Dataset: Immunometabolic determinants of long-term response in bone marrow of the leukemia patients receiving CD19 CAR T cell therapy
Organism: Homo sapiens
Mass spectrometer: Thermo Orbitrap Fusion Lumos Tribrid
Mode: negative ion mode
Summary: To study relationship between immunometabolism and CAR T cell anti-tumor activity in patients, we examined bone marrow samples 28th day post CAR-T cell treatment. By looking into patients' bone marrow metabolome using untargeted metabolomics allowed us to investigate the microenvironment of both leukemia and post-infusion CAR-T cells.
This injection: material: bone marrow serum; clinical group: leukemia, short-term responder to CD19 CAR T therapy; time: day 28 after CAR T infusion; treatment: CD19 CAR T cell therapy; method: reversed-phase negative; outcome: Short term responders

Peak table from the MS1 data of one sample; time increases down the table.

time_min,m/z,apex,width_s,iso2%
12.91,454.996,9.0e5,33,-
12.91,508.986,8.9e5,12,-
12.91,657.020,8.8e5,14,-
12.91,593.007,8.8e5,24,-
12.91,459.009,8.8e5,129,-
12.91,579.009,8.7e5,11,-
12.91,470.989,8.7e5,26,-
12.91,559.021,8.5e5,34,-
12.91,711.027,8.5e5,11,-
12.91,639.029,8.2e5,24,-
12.91,709.034,7.9e5,15,-
12.91,589.013,7.8e5,25,-
12.91,474.984,7.2e5,10,-
12.91,641.008,7.2e5,4,-
12.91,460.987,6.7e5,26,-
12.91,530.990,6.7e5,24,-
12.91,600.993,6.6e5,13,-
12.91,162.982,6.5e5,32,-
12.91,609.000,6.3e5,14,-
12.91,566.990,6.3e5,12,-
12.91,593.026,6.1e5,7,-
12.91,498.984,6.0e5,21,-
12.91,416.981,5.9e5,31,-
12.91,476.980,5.7e5,29,-
12.91,414.984,5.7e5,36,-
12.91,428.981,5.6e5,24,-
12.91,721.031,5.4e5,7,-
12.91,607.003,4.7e5,6,-
12.91,330.983,4.5e5,3,-
12.91,722.514,4.3e5,5,-
12.91,180.973,4.3e5,5,-
12.91,339.200,4.1e5,5,-
12.91,306.983,3.8e5,7,-
12.92,549.000,1.3e6,24,-
12.92,605.006,1.2e6,11,-
12.92,308.998,1.2e6,135,-
12.92,575.016,1.1e6,29,-
12.92,633.000,1.0e6,6,-
12.92,526.997,1.0e6,23,-
12.92,627.030,1.0e6,23,-
12.92,693.037,9.5e5,19,-
12.92,665.007,9.3e5,8,-
12.92,669.018,9.2e5,10,-
12.92,677.027,9.2e5,10,-
12.92,316.948,8.7e5,5,-
12.92,595.002,7.8e5,13,-
12.92,699.029,7.8e5,9,-
12.92,562.996,7.7e5,20,-
12.92,631.004,7.7e5,10,-
12.92,521.025,7.4e5,29,-
12.92,421.227,7.3e5,4,-
12.92,653.008,7.2e5,10,-
12.92,689.026,7.0e5,19,-
12.92,365.140,6.5e5,3,-
12.92,534.984,6.1e5,5,-
12.92,228.990,6.1e5,78,-
12.92,388.986,6.0e5,79,-
12.92,621.000,5.7e5,9,-
12.92,368.980,5.7e5,41,-
12.92,705.022,5.6e5,10,-
12.92,576.993,5.4e5,7,-
12.92,472.987,5.3e5,23,-
12.92,142.993,5.1e5,90,-
12.92,588.994,5.0e5,8,-
12.92,896.563,4.7e5,5,-
12.92,569.005,4.6e5,2,-
12.92,542.990,4.5e5,13,-
12.93,870.548,1.2e6,7,-
12.93,561.019,7.9e5,31,-
12.93,697.012,6.8e5,13,-
12.93,326.188,6.7e5,5,-
12.93,384.935,6.2e5,5,-
12.93,856.604,5.7e5,3,-
12.93,520.986,5.6e5,13,-
12.93,231.932,3.9e5,5,-
12.95,329.902,5.0e5,2,-
12.96,478.830,1.3e6,2,-
12.96,626.762,1.2e6,2,-
12.96,260.916,1.1e6,2,-
12.96,261.914,1.0e6,16,-
12.96,627.760,8.4e5,3,-
12.96,477.833,8.1e5,2,-
12.96,330.831,7.2e5,3,-
12.96,625.764,6.1e5,2,-
12.96,113.926,3.8e5,9,-
12.96,118.927,3.1e5,3,-
12.96,128.929,2.6e5,11,-
12.97,409.845,1.2e6,10,-
12.97,556.778,1.1e6,4,-
12.97,331.829,1.1e6,13,-
12.97,390.842,1.0e6,4,-
12.97,479.760,4.4e5,8,-
12.97,678.710,4.3e5,5,-
12.97,704.709,3.7e5,3,-
12.97,679.708,3.4e5,8,-
12.98,296.870,1.1e6,5,-
12.98,706.705,1.0e6,6,-
12.98,707.703,9.1e5,7,65
12.98,150.934,8.6e5,9,-
12.98,346.850,8.1e5,8,-
12.98,557.776,7.4e5,7,-
12.98,480.758,6.2e5,8,-
12.98,857.628,6.0e5,5,45
12.98,854.636,4.9e5,5,-
12.98,196.922,3.9e5,8,-
12.98,680.705,3.3e5,8,-
12.98,853.637,3.0e5,4,-
12.98,628.689,2.9e5,5,-
12.98,358.847,2.7e5,5,-
12.98,348.847,2.4e5,6,-
12.98,487.768,2.4e5,8,-
12.98,106.927,2.2e5,8,-
12.99,483.776,1.0e6,8,-
12.99,705.707,7.5e5,6,-
12.99,250.864,6.5e5,5,-
12.99,856.631,6.0e5,4,-
12.99,855.634,5.5e5,5,-
12.99,252.860,5.3e5,8,-
12.99,481.756,4.6e5,8,-
12.99,937.074,4.1e5,4,73
12.99,940.569,4.0e5,4,-
12.99,208.870,4.0e5,8,-
12.99,482.754,4.0e5,8,-
12.99,630.685,3.9e5,5,-
12.99,784.651,3.5e5,4,-
12.99,150.916,3.4e5,10,-
12.99,629.687,3.1e5,6,-
12.99,714.680,2.8e5,3,-
12.99,827.637,2.8e5,6,-
12.99,677.712,2.7e5,6,-
12.99,610.722,2.5e5,6,-
12.99,936.076,2.5e5,4,-
12.99,713.183,2.4e5,5,-
12.99,701.182,2.4e5,4,-
12.99,461.793,2.1e5,7,-
12.99,1013.036,2.1e5,4,-
12.99,463.789,2.0e5,8,-
12.99,861.615,2.0e5,4,-
13.00,937.573,1.0e6,5,53
13.00,936.575,9.0e5,5,-
13.00,935.577,6.8e5,5,-
13.00,789.144,5.2e5,4,-
13.00,711.650,4.4e5,5,-
13.00,746.616,4.3e5,6,-
13.00,934.579,4.3e5,4,-
13.00,206.874,4.2e5,7,-
13.00,787.148,3.9e5,3,-
13.00,760.649,3.8e5,6,-
13.00,774.148,3.8e5,4,-
13.00,864.107,3.8e5,4,-
13.00,782.631,3.5e5,6,-
13.00,761.647,3.2e5,6,-
13.00,762.645,2.9e5,6,-
13.00,744.621,2.8e5,5,-
13.00,829.633,2.5e5,7,-
13.00,1011.041,2.4e5,4,-
13.00,828.634,2.4e5,6,-
13.00,301.861,2.3e5,5,-
13.00,699.683,2.2e5,3,-
13.01,251.862,9.4e5,9,-
13.01,712.648,9.2e5,6,-
13.01,563.719,8.6e5,7,-
13.01,863.571,8.6e5,5,56
13.01,862.574,7.3e5,5,-
13.01,861.576,5.8e5,5,-
13.01,632.705,3.9e5,7,-
13.01,862.111,3.9e5,4,-
13.01,759.651,3.0e5,5,-
13.01,860.578,3.0e5,5,-
13.01,1085.504,2.9e5,4,101
13.01,924.075,2.8e5,3,-
13.01,998.041,2.7e5,4,-
13.01,922.578,2.3e5,3,-
13.01,368.780,2.2e5,8,-
13.01,847.613,2.2e5,3,-
13.01,562.719,2.1e5,5,-
13.01,977.565,2.1e5,5,-
13.01,779.614,1.7e5,3,-
13.02,119.926,6.8e5,10,-
13.02,487.787,4.9e5,9,-
13.02,747.614,3.8e5,6,-
13.02,207.872,3.5e5,8,-
13.02,997.470,2.3e5,5,-
13.02,758.653,2.0e5,5,-
13.03,253.858,3.5e5,9,-
13.03,745.619,3.2e5,7,-
13.03,781.633,2.6e5,7,-
13.03,596.692,2.1e5,5,-
13.03,286.865,1.8e5,4,-
13.04,146.937,5.8e5,9,-
13.04,347.850,5.8e5,8,-
13.04,105.947,4.6e5,9,-
13.04,134.937,2.7e5,9,-
13.04,295.866,2.4e5,6,-
13.04,753.697,2.3e5,4,-
13.04,754.694,1.8e5,4,-
13.04,597.689,1.8e5,5,-
13.05,485.771,1.3e6,9,-
13.05,951.491,8.7e5,15,-
13.05,334.824,6.7e5,11,-
